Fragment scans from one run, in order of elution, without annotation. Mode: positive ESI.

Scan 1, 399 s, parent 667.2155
ProductMz|Intensity
233.076|2
337.102|98
338.106|15
339.104|3
351.118|100
352.123|21
353.132|3

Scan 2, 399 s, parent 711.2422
ProductMz|Intensity
81.029|6
115.072|7
133.081|6
163.070|13
177.108|6
231.062|15
245.076|100
246.086|7
276.151|7
291.227|6
337.103|87
338.109|19
339.108|7
350.187|6
351.123|7
353.129|6
365.095|9
365.136|52
366.132|22
397.125|40
398.127|13
565.816|5

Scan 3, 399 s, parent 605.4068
ProductMz|Intensity
121.063|9
122.063|8
133.083|9
144.071|9
166.087|12
177.109|15
189.114|9
199.121|9
243.156|8
245.075|9
261.105|27
277.213|17
289.214|9
293.182|9
337.103|46
338.110|13
351.116|16
365.135|100
366.138|34
397.123|14
407.207|9
603.380|11

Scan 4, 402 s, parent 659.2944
ProductMz|Intensity
149.056|19
163.071|5
289.114|7
323.197|3
335.123|3
337.105|11
345.179|100
346.182|13
347.191|3
351.116|7

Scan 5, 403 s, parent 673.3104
ProductMz|Intensity
119.044|3
121.058|2
133.083|4
149.057|7
163.072|19
177.105|2
255.163|2
289.120|4
291.230|3
329.135|2
345.178|100
346.185|21
347.189|3
351.117|19
352.128|4
365.141|4
409.137|2
495.261|2

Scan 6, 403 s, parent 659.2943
ProductMz|Intensity
133.082|7
149.055|20
163.073|11
164.077|5
177.105|3
233.050|2
247.201|4
269.127|3
277.210|3
291.234|6
331.184|8
337.100|16
345.180|100
346.180|16
347.173|4
347.207|3
351.117|11
365.135|2
407.205|3
469.234|3
539.191|4
638.374|3

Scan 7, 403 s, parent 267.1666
ProductMz|Intensity
93.065|7
95.042|10
98.980|100
107.977|9
109.004|14
109.055|12
116.992|7
136.992|8
144.048|9
155.008|5
163.016|8
178.047|9
181.000|6
199.038|7
213.074|9
229.035|5

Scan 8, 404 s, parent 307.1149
ProductMz|Intensity
92.054|8
105.029|25
108.054|6
117.066|7
123.042|16
165.039|8
165.090|7
171.166|7
179.000|9
181.034|12
193.078|7
193.121|100
197.002|7
212.240|8
215.017|8
218.874|10
221.069|7
223.020|7
249.144|7
299.111|12
303.172|7
305.154|14

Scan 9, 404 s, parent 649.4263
ProductMz|Intensity
89.055|2
133.081|11
149.057|3
177.108|5
247.204|5
291.229|6
337.102|100
338.105|16
451.231|2

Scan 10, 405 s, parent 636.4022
ProductMz|Intensity
89.055|30
121.064|20
131.066|11
133.082|100
147.076|15
165.088|16
175.092|16
177.108|98
209.116|14
221.135|15
239.144|14
247.202|34
265.161|13
273.223|11
291.230|52
292.231|12
319.223|34
327.195|10
337.102|22
371.221|13
407.195|12
451.229|26

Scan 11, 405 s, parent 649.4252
ProductMz|Intensity
89.056|3
121.061|2
133.082|15
165.089|2
175.093|3
177.110|11
188.098|2
221.135|5
247.202|4
283.170|3
291.229|7
337.102|100
338.106|16
407.207|3
495.254|2

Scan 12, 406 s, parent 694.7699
ProductMz|Intensity
89.054|18
121.061|14
133.083|100
166.084|19
175.096|19
177.109|76
210.114|19
221.133|30
247.203|61
276.153|19
283.173|15
291.231|47
335.255|13
337.106|18
351.118|38
352.119|13
365.133|97
366.139|21
377.235|12
407.203|22
451.231|15
495.252|17

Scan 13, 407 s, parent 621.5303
ProductMz|Intensity
89.074|24
121.087|9
131.096|11
133.111|100
144.106|8
165.124|18
166.124|22
175.132|17
177.148|84
188.142|14
210.161|15
221.185|34
247.258|36
265.219|9
283.236|20
291.294|56
292.297|11
311.272|10
337.174|53
407.294|20
451.330|17
495.362|25

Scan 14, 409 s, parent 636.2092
ProductMz|Intensity
87.058|9
89.075|26
121.088|12
131.096|10
133.112|100
134.118|10
147.108|12
165.125|12
166.125|17
175.132|16
177.147|71
188.141|11
209.163|11
219.169|12
221.185|24
247.256|39
283.237|19
291.293|57
351.196|22
407.291|14
451.330|20
495.362|11

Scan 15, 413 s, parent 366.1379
ProductMz|Intensity
105.030|71
106.033|12
123.045|9
163.070|15
164.982|12
165.081|11
173.131|6
178.990|6
187.028|8
200.008|8
200.996|10
215.019|10
217.026|8
219.015|10
223.005|7
255.003|6
259.142|8
266.144|7
307.149|8
323.207|6
329.244|8
366.138|100

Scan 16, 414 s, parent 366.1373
ProductMz|Intensity
97.081|14
99.077|18
105.030|100
123.077|17
163.078|16
164.955|22
166.012|17
189.066|13
200.966|13
201.007|15
204.076|21
215.016|41
217.026|13
219.021|22
221.122|18
233.063|18
249.191|19
304.263|20
314.127|13
327.179|17
345.201|21
363.968|13

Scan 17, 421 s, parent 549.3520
ProductMz|Intensity
89.055|11
105.029|10
121.061|19
133.082|45
144.073|9
149.056|100
150.059|11
163.071|43
165.087|16
166.087|10
177.109|41
193.082|21
209.113|12
221.135|13
247.204|40
283.174|10
291.229|48
292.233|11
351.140|12
407.203|12
451.229|15
495.251|10

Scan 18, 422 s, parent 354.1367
ProductMz|Intensity
105.029|100
106.032|6
145.061|2
163.072|61
164.077|7
181.027|3
199.041|15
201.040|2
221.062|4
222.065|2
239.071|6
285.058|3
303.068|17
304.071|4
325.087|5
326.092|4
343.098|14
345.104|2

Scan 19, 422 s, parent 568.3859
ProductMz|Intensity
89.054|10
105.027|7
121.062|12
131.068|10
133.082|50
149.057|100
150.059|9
165.088|17
175.094|15
177.107|45
193.082|56
194.088|8
209.114|8
221.137|11
247.204|35
265.158|8
283.172|12
291.230|51
292.233|10
341.098|13
407.201|9
495.254|7

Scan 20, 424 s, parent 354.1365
ProductMz|Intensity
105.029|100
106.034|11
135.044|3
145.063|4
163.072|54
164.075|5
181.027|3
199.043|16
200.044|6
201.038|5
239.071|4
263.090|5
267.050|3
281.101|4
303.068|9
304.069|4
325.086|3
341.082|2
343.097|7

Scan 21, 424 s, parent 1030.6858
ProductMz|Intensity
131.068|8
133.082|41
134.088|5
175.095|9
177.109|25
211.131|6
219.117|5
221.134|10
291.230|24
292.232|5
309.189|7
317.241|5
335.255|10
343.214|4
365.134|6
691.313|84
692.314|29
693.320|10
709.313|12
1013.658|15
1014.669|8
1030.686|100

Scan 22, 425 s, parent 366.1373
ProductMz|Intensity
77.031|4
105.030|91
106.034|30
107.036|5
107.086|6
130.071|4
133.082|4
148.121|5
163.049|3
163.073|12
164.075|6
201.005|4
215.025|8
216.020|8
219.012|14
243.099|62
244.104|12
244.142|5
259.046|4
305.025|5
310.204|5
366.137|100

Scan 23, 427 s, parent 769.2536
ProductMz|Intensity
133.081|6
323.078|3
365.132|8
366.137|3
381.096|2
399.111|6
400.111|3
417.120|2
427.105|100
428.111|19
429.112|5
445.114|44
446.119|6
447.121|2
766.525|3
767.501|2

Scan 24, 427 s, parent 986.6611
ProductMz|Intensity
89.057|14
131.068|9
133.081|43
134.087|8
163.072|49
175.094|17
177.111|29
221.139|12
247.206|9
265.160|16
291.227|15
335.252|15
353.215|8
365.132|22
397.244|8
446.370|8
645.389|10
691.313|24
692.310|9
709.315|10
969.659|10
986.666|100

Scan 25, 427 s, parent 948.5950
ProductMz|Intensity
89.058|2
133.080|2
163.074|4
175.131|2
177.108|2
188.102|3
233.168|3
237.132|3
291.236|3
343.145|2
365.129|4
366.141|3
427.358|3
466.190|2
534.224|2
607.415|2
615.252|2
623.356|2
885.895|2
944.672|5
945.644|4
948.596|100

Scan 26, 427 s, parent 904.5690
ProductMz|Intensity
115.070|2
133.084|4
163.067|2
175.092|2
175.133|2
245.146|2
247.209|2
265.156|2
281.116|2
293.238|2
295.168|2
362.176|3
365.132|3
366.138|2
563.231|1
692.801|2
900.440|2
900.605|3
901.558|2
901.622|4
902.566|2
904.567|100

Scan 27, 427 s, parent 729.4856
ProductMz|Intensity
87.041|19
89.055|19
131.067|18
133.082|99
134.086|19
175.092|16
177.110|40
221.136|31
243.153|18
261.217|23
287.238|19
305.247|49
306.249|17
365.137|20
382.108|20
383.108|66
384.113|51
385.126|15
387.284|15
388.290|14
415.243|18
727.458|100

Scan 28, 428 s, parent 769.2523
ProductMz|Intensity
133.082|3
163.073|3
247.199|2
291.235|5
305.065|2
323.071|3
365.130|13
366.134|4
399.107|12
400.113|3
417.123|2
427.105|100
428.108|26
429.107|6
445.116|50
446.120|14
447.123|3
749.500|2
766.534|5
767.529|4

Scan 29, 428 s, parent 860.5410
ProductMz|Intensity
117.088|3
132.019|1
133.080|2
147.092|2
223.134|2
247.200|2
255.270|2
291.221|2
305.244|2
327.205|1
365.123|4
409.187|2
439.195|3
517.255|2
517.386|2
559.750|2
686.807|2
710.299|2
773.417|2
856.575|3
859.008|2
860.541|100

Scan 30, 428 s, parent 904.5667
ProductMz|Intensity
115.071|9
117.092|3
133.082|6
141.089|3
166.084|3
175.133|3
218.922|3
233.166|3
247.197|4
291.222|4
365.135|5
371.163|3
401.181|3
402.316|3
463.095|3
572.241|5
573.249|3
632.187|3
654.252|3
900.637|4
901.536|4
904.565|100

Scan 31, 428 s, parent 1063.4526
ProductMz|Intensity
163.070|2
365.132|7
721.305|100
721.409|4
721.555|2
722.310|33
722.386|3
723.250|2
723.311|16
724.311|4
725.299|2
739.317|40
740.320|30
741.328|7
1059.701|9
1060.699|6
1061.717|4
1063.459|2

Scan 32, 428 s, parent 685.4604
ProductMz|Intensity
87.039|15
121.062|22
131.068|22
133.082|100
163.071|31
175.092|20
177.108|42
188.096|12
221.137|38
283.174|12
305.242|62
327.191|15
341.269|23
343.217|12
344.310|30
349.280|15
362.125|22
365.130|21
433.750|14
671.489|12
683.428|73
685.452|30

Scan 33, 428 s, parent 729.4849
ProductMz|Intensity
89.058|7
131.068|10
133.078|15
150.103|8
163.075|8
175.094|8
177.109|9
221.136|8
261.220|10
305.244|18
323.185|9
362.134|8
365.134|7
381.101|7
383.106|26
384.107|18
388.309|14
389.263|16
438.252|8
720.973|19
721.483|8
727.460|100

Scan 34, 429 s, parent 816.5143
ProductMz|Intensity
89.056|4
133.081|3
149.088|2
163.069|2
177.109|5
206.094|2
254.142|2
261.219|2
293.240|2
296.100|2
343.167|2
365.135|8
418.120|2
459.259|2
475.047|6
497.081|10
498.085|2
647.900|2
813.514|3
814.476|3
814.972|3
816.515|100

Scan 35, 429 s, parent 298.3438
ProductMz|Intensity
91.048|4
119.083|3
133.098|5
143.054|3
156.177|4
158.187|24
159.186|9
164.022|5
184.204|3
184.999|4
186.218|26
187.221|6
194.038|3
199.049|9
200.046|4
202.007|4
203.178|4
212.053|3
215.018|5
283.165|3
298.345|100

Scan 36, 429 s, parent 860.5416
ProductMz|Intensity
133.081|3
133.097|3
221.151|4
248.207|3
257.126|3
259.156|2
365.131|6
373.699|2
386.723|3
395.879|2
421.247|2
469.202|2
515.244|2
515.370|4
517.256|4
517.316|3
529.211|3
628.255|2
692.339|3
856.594|2
857.533|4
860.540|100

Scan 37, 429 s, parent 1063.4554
ProductMz|Intensity
235.158|2
365.135|11
705.335|3
719.400|3
721.227|3
721.307|100
721.473|3
721.532|2
722.310|43
723.308|14
739.320|41
740.321|25
741.316|9
1059.701|9
1060.697|12
1061.695|3

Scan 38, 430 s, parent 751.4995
ProductMz|Intensity
131.069|8
133.082|39
147.077|8
163.073|13
165.088|7
175.093|9
177.111|25
188.103|9
219.120|8
221.135|16
261.219|9
291.228|17
305.245|17
306.247|7
349.272|10
365.137|13
411.125|100
412.128|28
413.134|11
748.583|8
749.449|17
749.499|37

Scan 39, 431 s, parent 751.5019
ProductMz|Intensity
89.055|12
133.082|76
147.075|13
175.092|26
177.110|45
178.110|10
247.207|14
291.229|23
335.253|19
365.135|26
366.133|9
409.160|100
410.163|17
411.125|68
412.127|36
413.131|11
744.965|10
747.562|31
748.564|18
749.448|27
749.498|64
749.562|13

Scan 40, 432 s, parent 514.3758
ProductMz|Intensity
89.054|42
90.059|17
105.028|22
133.083|81
144.075|17
163.071|71
173.074|15
177.109|97
188.100|17
221.135|47
289.157|16
301.107|30
309.181|27
333.190|22
362.125|100
363.129|25
365.142|16
481.260|13
495.386|22
503.133|54
503.306|14
504.140|25

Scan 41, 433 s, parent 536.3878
ProductMz|Intensity
105.028|34
121.063|8
133.082|32
163.070|16
166.087|10
175.099|15
177.109|54
199.124|11
221.136|16
283.172|8
289.158|8
301.108|14
304.108|8
362.124|100
363.125|23
364.228|10
399.110|11
503.135|52
504.143|18
505.148|8
521.142|28
533.347|12

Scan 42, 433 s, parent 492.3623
ProductMz|Intensity
89.056|27
111.118|13
117.086|24
133.082|74
134.084|14
137.127|10
161.128|17
163.072|11
164.076|13
175.129|12
177.108|100
205.121|11
221.135|23
223.055|12
239.149|16
241.075|15
283.173|14
289.158|11
309.186|20
333.194|10
337.204|13
490.311|10

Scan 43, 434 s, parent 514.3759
ProductMz|Intensity
89.055|18
105.030|21
117.082|11
133.083|100
134.089|13
144.073|14
163.071|25
166.090|13
177.110|51
195.127|11
199.129|13
213.211|13
221.134|21
271.257|12
283.171|24
327.198|16
362.123|39
381.096|10
495.390|19
496.388|19
503.144|16
512.418|10

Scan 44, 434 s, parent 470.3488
ProductMz|Intensity
87.040|8
89.056|24
117.087|11
131.065|19
133.083|100
149.056|9
155.086|10
177.108|40
178.113|15
186.073|8
221.135|14
228.237|11
239.150|12
243.118|8
251.124|8
265.157|10
283.171|14
362.216|9
365.131|9
411.128|22
419.218|9
451.369|11

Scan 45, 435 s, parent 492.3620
ProductMz|Intensity
89.053|23
102.063|15
131.067|11
133.081|100
134.089|9
149.128|8
164.105|8
175.124|10
177.108|55
178.111|14
203.173|9
217.191|11
221.132|14
239.148|12
283.173|16
284.177|9
289.165|9
309.182|11
311.207|9
327.192|10
365.132|12
419.235|10

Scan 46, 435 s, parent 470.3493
ProductMz|Intensity
80.049|9
89.055|26
117.088|14
124.074|8
131.066|13
132.099|13
133.081|100
147.077|8
177.110|40
179.125|8
195.127|13
219.118|11
231.081|10
265.159|12
283.175|39
284.097|10
333.187|15
377.218|14
399.113|9
411.129|14
453.232|10
453.333|8

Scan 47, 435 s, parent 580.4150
ProductMz|Intensity
89.055|39
117.087|13
133.082|100
134.081|9
135.111|12
166.093|15
177.109|50
183.107|9
221.136|44
261.224|11
265.163|16
267.178|9
271.259|9
281.165|14
283.176|9
309.180|14
315.289|13
333.201|8
365.134|13
407.199|9
574.376|9
577.354|9

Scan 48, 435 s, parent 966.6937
ProductMz|Intensity
89.055|10
117.086|8
127.144|11
133.082|43
175.094|6
177.108|49
183.208|7
219.116|8
221.136|18
227.238|5
271.257|9
291.210|5
309.194|6
315.290|15
353.213|11
365.134|7
429.229|7
718.828|7
949.660|18
950.661|7
963.552|7
966.695|100

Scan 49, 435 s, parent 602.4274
ProductMz|Intensity
89.055|4
133.082|20
163.073|2
177.109|9
219.119|2
232.124|3
239.147|4
261.109|16
262.108|2
301.135|5
327.199|2
354.227|2
365.135|100
366.138|20
385.346|4

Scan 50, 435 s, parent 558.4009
ProductMz|Intensity
89.055|25
102.064|13
105.030|22
133.083|94
149.055|65
163.072|68
177.110|100
178.115|22
193.085|27
221.137|35
261.110|11
261.217|10
265.166|16
283.177|23
293.246|16
327.195|17
365.159|22
449.360|15
463.249|12
495.260|11
543.476|24
556.438|16

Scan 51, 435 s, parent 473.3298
ProductMz|Intensity
87.038|15
89.055|41
117.088|23
133.081|100
144.072|16
166.088|23
171.121|21
177.109|95
178.104|18
188.103|15
221.136|47
251.054|18
283.174|21
289.127|16
289.160|25
333.183|33
377.223|27
413.134|21
433.188|16
437.234|24
471.139|38
471.307|26

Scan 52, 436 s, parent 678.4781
ProductMz|Intensity
133.082|2
243.097|2
247.204|3
291.229|4
337.103|34
338.106|6
365.134|100
366.138|18
367.141|3
678.483|2

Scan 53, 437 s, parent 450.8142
ProductMz|Intensity
89.053|21
133.083|87
134.086|19
149.058|22
163.072|16
166.077|10
175.092|16
177.109|100
239.107|11
239.144|15
241.210|24
242.222|11
283.091|29
289.159|16
309.188|14
333.188|32
397.176|13
415.181|13
429.286|14
433.182|22
434.195|21
437.235|19

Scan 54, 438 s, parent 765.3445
ProductMz|Intensity
291.232|2
365.134|100
366.137|22
367.142|3
423.197|39
424.200|9

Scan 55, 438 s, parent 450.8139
ProductMz|Intensity
105.030|16
117.117|6
133.083|47
149.057|100
150.058|20
164.077|8
166.089|6
177.112|28
178.110|7
199.093|6
221.055|12
233.073|8
241.215|10
265.163|9
283.091|7
327.115|8
331.151|13
331.183|6
333.181|11
385.182|7
433.186|10
449.274|7

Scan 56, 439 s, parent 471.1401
ProductMz|Intensity
89.055|7
102.067|2
105.029|11
106.032|1
133.080|4
149.056|47
150.060|5
177.107|1
179.069|2
193.076|1
195.038|1
195.065|1
195.085|1
205.043|1
223.056|6
251.052|7
256.141|1
261.110|3
333.175|1
403.170|1
433.190|2
471.139|100

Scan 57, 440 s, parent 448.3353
ProductMz|Intensity
89.055|12
105.030|18
133.083|14
149.056|100
150.060|8
163.073|4
163.106|3
166.086|7
177.109|11
183.211|4
209.054|3
221.054|4
221.140|5
245.148|3
283.091|3
323.110|3
327.119|4
331.178|3
419.223|5
430.384|2
433.188|4
437.245|5

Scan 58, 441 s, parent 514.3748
ProductMz|Intensity
89.055|27
111.109|8
117.086|8
133.081|90
146.092|9
175.094|12
177.109|100
178.115|10
195.120|9
199.118|12
221.137|26
233.078|9
265.163|13
271.260|7
283.177|12
284.180|7
315.282|7
327.194|10
333.186|8
375.194|13
415.260|7
514.369|8

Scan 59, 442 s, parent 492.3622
ProductMz|Intensity
89.055|25
111.112|4
115.070|6
131.067|6
133.082|100
175.092|8
177.110|49
178.112|14
183.209|7
199.115|4
221.135|23
227.242|8
239.145|10
283.174|12
289.158|5
333.185|12
375.195|7
377.218|5
384.238|5
395.223|6
415.248|5
489.362|5

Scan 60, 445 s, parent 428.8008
ProductMz|Intensity
89.056|50
105.032|14
117.089|10
133.083|100
149.061|11
163.072|13
163.106|12
177.109|41
188.094|10
203.102|22
239.137|14
249.113|17
259.122|12
283.174|30
309.273|28
324.323|46
331.165|16
333.188|19
349.180|10
377.219|19
411.355|12
419.222|11

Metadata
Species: Homo sapiens
Instrument: maXis
Study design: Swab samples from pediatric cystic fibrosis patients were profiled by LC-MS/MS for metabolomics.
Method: maXis LC-MS/MS
Clinical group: pediatric cystic fibrosis
Data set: Pediatric CF samples
